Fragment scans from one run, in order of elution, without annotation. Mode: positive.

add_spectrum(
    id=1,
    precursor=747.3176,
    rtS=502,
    mass=[142.079,149.064,174.025,187.074,188.089,205.082,207.102,215.065,216.143,233.079,233.143,234.147,246.197,251.090,251.168,260.129,262.153,305.181,308.164,315.127,333.210,357.213,357.935,361.283,378.824,381.233,467.330,477.269,572.391,573.419,627.473,684.511,685.468,687.486,744.539,745.546],
    rel_int=[41,44,34,41,34,84,58,64,34,44,41,39,41,61,36,39,33,35,35,39,33,33,36,41,37,37,33,39,44,36,49,59,50,41,67,100]
)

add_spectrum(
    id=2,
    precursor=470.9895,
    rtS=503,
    mass=[116.053,117.055,128.143,130.161,160.872,172.115,173.120,174.122,181.049,187.067,208.077,217.110,223.038,234.031,242.188,252.953,257.986,284.022,285.025,286.007,286.031,288.047,289.034,334.272,372.959,432.380,434.066,468.380,469.319,469.387],
    rel_int=[36,10,18,7,6,100,19,7,8,8,5,8,7,8,9,5,6,8,7,8,26,6,9,6,5,5,8,5,13,20]
)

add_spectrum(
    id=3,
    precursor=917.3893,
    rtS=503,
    mass=[149.059,163.113,164.113,173.096,219.175,258.296,259.160,267.123,309.128,321.865,365.191,366.191,388.311,394.192,415.175,416.181,417.177,471.234,472.237,476.239,527.296,528.303,563.226,564.221,581.233,584.365,619.290,675.344,677.974,731.420,732.413,787.471,789.993,814.564,845.543,899.602],
    rel_int=[18,39,14,14,37,10,18,22,12,11,15,10,10,10,95,31,22,100,26,10,75,18,35,11,28,13,18,18,19,16,12,13,22,10,11,11]
)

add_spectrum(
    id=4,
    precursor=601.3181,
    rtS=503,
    mass=[115.036,132.174,137.111,146.126,166.977,179.002,180.001,183.023,194.993,197.009,211.988,215.132,220.100,240.947,241.148,258.005,258.155,267.098,271.212,309.328,421.267,437.282,466.130,479.393,505.359,516.510,517.388,519.976,548.555,563.285,581.304,585.303,598.259,598.390,598.898,599.384],
    rel_int=[56,80,59,55,56,59,63,52,56,61,49,52,49,49,55,53,55,57,68,51,61,49,51,51,57,51,48,48,49,47,53,57,52,100,56,60]
)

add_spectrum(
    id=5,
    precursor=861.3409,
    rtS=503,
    mass=[131.048,149.052,159.085,163.112,210.094,219.172,220.176,247.166,249.106,309.131,314.175,327.207,332.185,360.174,361.176,365.187,372.188,378.193,415.176,416.177,471.237,472.244,527.298,528.302,563.222,576.271,583.353,619.280,675.347,775.471,787.008,800.534,803.508,858.530,859.527,859.584],
    rel_int=[28,23,23,54,25,33,37,25,32,37,28,22,42,36,30,34,23,27,100,50,92,44,66,30,30,25,32,28,23,27,23,40,23,24,35,27]
)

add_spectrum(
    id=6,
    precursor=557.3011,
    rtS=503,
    mass=[157.066,186.097,196.141,197.980,220.141,223.086,225.046,281.084,290.756,290.875,311.302,351.350,355.072,383.218,447.247,466.311,486.355,488.266,488.328,495.838,497.239,500.364,517.456,552.463,554.879],
    rel_int=[52,62,98,54,79,98,57,39,45,91,95,39,48,57,57,48,84,64,61,96,55,71,77,48,100]
)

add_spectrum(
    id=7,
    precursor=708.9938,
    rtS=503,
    mass=[124.049,131.988,139.087,184.893,195.100,226.955,230.948,296.327,325.302,346.165,351.149,355.871,357.062,397.273,412.069,442.315,468.290,518.284,586.146,591.279,591.408,621.407,630.399,641.491,662.452,668.974,670.983,677.396,691.412,704.520,705.519,705.741,706.529,707.010,707.156,707.468],
    rel_int=[19,19,20,15,15,17,14,15,18,14,16,16,20,22,15,17,20,14,15,16,16,19,16,18,29,19,26,24,14,27,100,19,46,18,75,38]
)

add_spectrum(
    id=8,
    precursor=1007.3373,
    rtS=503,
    mass=[135.950,219.177,223.098,226.949,269.145,289.105,306.130,311.126,323.174,331.117,333.138,334.938,335.219,359.107,401.927,456.121,464.923,496.135,515.759,642.721,662.427,704.507,704.551,761.457,939.593,940.599,941.112,941.603,942.593,945.073,964.679,1003.636,1004.693,1005.224,1005.654,1005.696],
    rel_int=[6,7,7,6,7,6,7,6,8,6,6,6,6,14,6,6,6,6,7,6,6,6,6,6,100,96,7,25,8,8,8,12,14,6,6,9]
)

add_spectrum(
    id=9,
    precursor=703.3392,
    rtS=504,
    mass=[107.967,125.062,126.957,135.040,141.878,226.945,235.080,249.109,319.320,336.225,346.973,348.116,367.137,368.178,387.159,405.185,418.327,423.705,461.254,479.261,480.262,481.267,517.313,535.322,535.382,561.382,573.709,591.384,592.389,593.382,617.448,657.906,660.113,661.459,662.319,671.648],
    rel_int=[8,9,7,7,8,17,8,8,7,12,8,7,24,7,8,10,7,7,12,78,29,9,7,8,7,8,8,100,31,16,8,8,9,7,7,9]
)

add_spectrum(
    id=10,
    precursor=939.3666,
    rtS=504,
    mass=[181.097,186.855,201.094,203.146,219.172,220.182,226.937,235.089,257.158,301.174,303.184,334.130,410.830,423.244,472.223,507.230,515.863,527.306,551.406,574.047,582.231,584.355,630.109,631.376,631.395,639.437,661.420,662.413,662.444,761.512,775.587,824.077,844.236,855.788,871.615,937.635],
    rel_int=[26,32,37,31,48,49,31,28,37,51,26,32,26,27,41,27,30,28,27,29,26,27,29,37,42,51,100,40,28,27,26,30,26,26,26,55]
)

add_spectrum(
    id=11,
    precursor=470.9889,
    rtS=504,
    mass=[99.969,101.993,108.983,116.055,117.055,118.048,128.141,129.150,129.991,151.139,166.982,172.115,173.118,174.111,190.008,195.982,197.980,200.869,218.067,221.993,233.137,234.037,252.880,284.005,286.037,288.028,295.807,312.159,357.307,379.671,427.165,451.187,454.469,468.449,469.316,469.385],
    rel_int=[9,9,9,64,8,9,13,8,8,8,12,100,15,8,6,8,10,7,7,13,8,9,9,7,13,9,7,9,8,8,7,8,7,8,11,54]
)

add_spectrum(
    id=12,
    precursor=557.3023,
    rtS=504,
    mass=[107.965,129.991,132.985,143.089,158.965,163.111,185.159,223.065,226.948,231.115,249.307,266.023,302.073,311.298,322.769,325.291,430.149,441.951,455.335,468.372,487.308,487.361,507.530,516.804,523.016,527.176,534.678,542.317,553.905,554.306,554.337,554.356,554.462,554.859,555.426,555.439],
    rel_int=[40,28,32,38,35,41,29,39,33,31,27,37,33,66,39,43,44,43,38,35,36,30,31,37,39,30,29,34,39,39,43,30,34,100,33,48]
)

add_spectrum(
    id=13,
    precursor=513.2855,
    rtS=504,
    mass=[107.969,116.052,158.962,172.114,173.123,174.012,174.119,184.882,201.069,202.123,206.887,232.924,251.143,263.982,271.285,300.194,314.717,329.194,331.984,382.388,425.357,428.277,432.207,443.203,466.220,469.186,475.288,488.711,506.141,509.779,510.335,510.840,511.373],
    rel_int=[38,29,40,100,42,49,35,62,45,30,47,30,42,38,42,51,29,42,28,49,29,42,56,63,29,37,42,34,56,53,64,44,85]
)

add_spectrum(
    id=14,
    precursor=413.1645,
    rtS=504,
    mass=[101.993,107.967,121.064,171.002,180.121,184.885,189.013,196.088,236.988,244.109,251.102,282.702,295.177,302.139,369.229,371.160,373.170,374.151,411.238],
    rel_int=[80,38,100,50,88,68,71,79,96,55,46,82,59,64,32,39,73,48,70]
)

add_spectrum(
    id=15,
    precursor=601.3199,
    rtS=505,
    mass=[171.068,178.113,194.092,195.003,196.970,197.013,198.080,198.992,213.012,217.988,222.973,226.951,233.225,253.048,263.129,264.279,276.153,284.820,311.053,322.172,323.348,338.177,355.158,365.239,394.924,421.246,443.061,505.344,598.392,598.434,598.576,598.887,599.380,599.424,599.526,599.638],
    rel_int=[61,42,50,41,55,53,41,41,39,42,45,52,44,47,42,49,58,66,47,48,59,40,39,47,49,49,42,100,90,57,50,98,83,50,39,41]
)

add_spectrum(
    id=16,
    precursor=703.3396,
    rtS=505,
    mass=[116.050,148.081,158.966,160.033,207.211,226.950,227.958,293.044,345.189,345.229,349.128,362.919,367.142,385.993,405.189,405.234,447.298,461.261,479.262,480.267,481.262,506.352,514.379,590.651,591.118,591.275,591.386,592.386,631.839,636.942,647.435,647.472,666.517,672.432,673.945,689.707],
    rel_int=[8,9,21,8,8,20,8,7,9,10,8,9,15,8,14,7,10,9,58,21,11,8,9,8,11,8,100,29,7,9,15,10,11,8,8,8]
)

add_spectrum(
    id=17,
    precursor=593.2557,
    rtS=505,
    mass=[121.071,123.938,129.909,149.058,151.061,153.051,157.036,165.922,177.053,179.211,195.067,196.063,197.115,211.061,213.078,214.075,252.875,269.133,305.172,369.147,369.173,371.162,391.116,420.246,421.251,423.267,478.361,479.263,481.277,482.279,505.774,532.403,533.370,534.376,562.897,591.380],
    rel_int=[21,12,13,25,13,12,12,12,21,12,40,13,16,12,100,25,16,13,20,17,13,14,12,13,19,14,12,69,22,13,12,13,51,15,12,65]
)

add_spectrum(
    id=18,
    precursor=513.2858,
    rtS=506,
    mass=[107.963,116.052,122.095,158.963,172.113,176.063,199.011,222.866,240.262,290.084,290.797,330.119,332.096,361.166,380.185,408.908,409.653,429.331,436.907,468.798,477.125,501.848,509.397,510.350,510.584,510.849,511.290,511.335,511.610],
    rel_int=[35,51,51,100,44,50,51,44,50,40,35,49,71,46,54,71,73,49,40,40,62,43,38,50,46,46,39,61,39]
)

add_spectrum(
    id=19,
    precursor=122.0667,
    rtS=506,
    mass=[106.005,106.064,107.073,108.070,120.081],
    rel_int=[24,41,100,23,24]
)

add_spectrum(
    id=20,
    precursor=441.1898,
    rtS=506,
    mass=[140.141,145.065,159.145,179.977,184.891,228.282,281.308,311.291,315.157,317.208,325.287,357.141,358.150,367.899,371.163,371.358,371.807,372.072,372.106,372.168,399.195,400.281,438.233,438.269,438.298,439.234,439.424],
    rel_int=[45,33,37,5,56,41,24,51,58,23,32,30,31,15,100,10,23,16,17,41,34,37,37,47,48,37,23]
)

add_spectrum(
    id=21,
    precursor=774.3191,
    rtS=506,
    mass=[152.999,155.067,202.930,226.949,249.108,260.164,270.146,270.177,272.995,277.109,294.163,295.078,332.152,333.210,335.167,367.147,374.933,432.233,434.286,441.288,456.317,468.294,486.285,519.288,540.372,542.355,580.542,601.393,636.470,703.511,704.503,712.467,714.480,715.496,772.265,772.502],
    rel_int=[43,48,45,69,58,49,73,45,44,54,50,46,83,45,66,47,48,46,50,48,44,47,83,80,50,72,45,44,45,72,83,83,86,95,48,100]
)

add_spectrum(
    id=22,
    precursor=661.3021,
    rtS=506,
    mass=[151.078,161.059,171.008,179.074,180.078,195.070,207.059,223.178,225.077,226.946,229.113,251.130,252.969,268.030,305.139,314.139,364.164,377.190,392.830,419.219,437.233,465.331,471.103,507.203,525.290,547.306,549.340,551.345,576.415,595.400,601.429,607.519,624.536,640.221,659.435,659.471],
    rel_int=[55,52,75,61,60,59,55,68,79,55,57,56,53,56,55,57,63,60,63,59,55,100,59,63,69,53,99,60,65,56,64,75,55,68,55,61]
)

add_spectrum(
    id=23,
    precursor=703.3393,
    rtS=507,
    mass=[105.067,121.073,135.008,156.042,158.964,166.091,175.960,181.020,223.098,226.948,227.955,233.077,246.734,316.213,327.214,356.078,357.145,367.137,368.142,423.192,461.247,462.257,479.263,480.267,481.279,536.316,573.495,591.388,592.388,593.395,647.570,648.603,667.863,670.468,701.412,701.507],
    rel_int=[5,8,5,6,21,6,7,6,6,10,11,6,6,5,7,6,6,20,7,10,19,10,56,8,8,6,6,100,22,15,6,6,6,7,7,7]
)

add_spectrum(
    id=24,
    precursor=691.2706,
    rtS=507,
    mass=[122.095,128.076,133.100,159.077,161.096,177.089,187.896,205.087,206.084,206.113,207.100,223.094,224.092,233.080,234.082,251.092,252.098,253.090,269.103,317.179,325.164,326.162,347.146,407.171,467.184,519.291,520.286,521.298,579.320,628.451,631.413,632.427,657.835,688.472,689.485,689.523],
    rel_int=[18,11,30,17,12,19,14,56,18,13,13,33,11,23,13,100,14,20,26,14,35,12,13,15,12,23,19,15,18,16,43,18,11,37,34,24]
)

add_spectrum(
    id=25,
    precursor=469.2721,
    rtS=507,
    mass=[99.101,116.054,122.095,123.116,135.008,138.155,144.115,158.962,163.928,172.115,173.118,174.114,174.188,204.083,225.285,236.985,238.839,252.062,268.022,270.018,279.895,281.095,286.043,288.037,312.835,333.163,392.354,397.329,400.206,439.391,456.326],
    rel_int=[20,63,14,18,16,14,15,21,12,100,33,20,12,14,16,13,14,13,15,16,15,11,20,12,13,18,12,16,16,16,12]
)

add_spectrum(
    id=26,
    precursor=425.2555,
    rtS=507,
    mass=[152.815,246.028,255.737,305.250,311.302,315.120,357.183,380.919,398.333,408.289,419.928,423.218,423.283],
    rel_int=[75,85,65,85,62,98,100,81,65,58,40,85,52]
)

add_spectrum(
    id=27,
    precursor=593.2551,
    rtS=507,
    mass=[108.052,121.064,122.093,148.991,150.067,158.960,177.057,179.057,182.832,195.066,207.137,211.059,213.071,238.252,281.221,309.118,309.332,310.326,338.345,371.160,380.243,419.231,420.241,421.259,424.226,435.291,437.257,479.263,481.262,481.292,482.294,541.669,542.229,545.360,590.361,591.378],
    rel_int=[23,37,23,24,23,21,22,21,23,23,22,33,30,22,22,21,21,22,21,21,23,36,21,23,22,25,21,47,38,36,30,22,29,50,33,100]
)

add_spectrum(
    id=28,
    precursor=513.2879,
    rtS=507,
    mass=[158.965,159.980,172.113,173.120,174.940,175.952,184.774,232.964,244.853,265.024,274.804,288.798,295.756,318.791,334.800,339.082,357.736,371.178,383.245,406.810,443.296,459.247,472.256,475.332,485.259,508.123,509.204,510.332,510.827,511.378,511.412],
    rel_int=[29,98,75,80,76,61,37,71,59,24,61,37,78,75,46,61,34,59,44,36,59,73,68,53,61,46,80,100,61,88,51]
)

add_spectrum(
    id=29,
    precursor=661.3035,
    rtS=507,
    mass=[107.967,129.986,133.068,141.165,172.114,178.852,179.068,182.964,193.032,208.069,211.053,225.078,226.951,264.305,266.075,304.176,306.130,306.190,308.094,318.851,324.022,359.183,384.162,419.223,437.206,538.625,548.737,549.329,549.364,560.374,593.431,601.447,658.356,658.724,659.449,659.609],
    rel_int=[31,34,33,30,33,38,32,32,33,36,31,100,48,41,30,31,32,41,38,36,36,32,35,34,68,35,39,53,35,30,37,46,48,42,32,34]
)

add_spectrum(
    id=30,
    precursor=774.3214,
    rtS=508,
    mass=[99.044,109.101,158.959,195.098,197.132,206.085,207.114,238.858,242.149,243.145,249.114,259.914,261.149,268.135,277.075,277.106,288.162,291.157,295.117,306.166,316.151,332.148,334.163,357.142,463.337,486.287,519.285,591.396,598.420,652.461,654.460,704.512,712.469,714.484,715.488,772.497],
    rel_int=[29,28,30,44,29,31,32,30,43,32,48,29,32,33,29,37,53,29,44,48,29,46,100,39,30,38,43,40,36,29,50,44,42,77,47,75]
)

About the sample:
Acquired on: maXis
Run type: standard
Extract: methanol
Material: BREVICARINE
Method: Bruker maXis qTOF, C18, positive ESI, data-dependent MS/MS
Data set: Pretwick Phytochemical Library (NIH)
MassIVE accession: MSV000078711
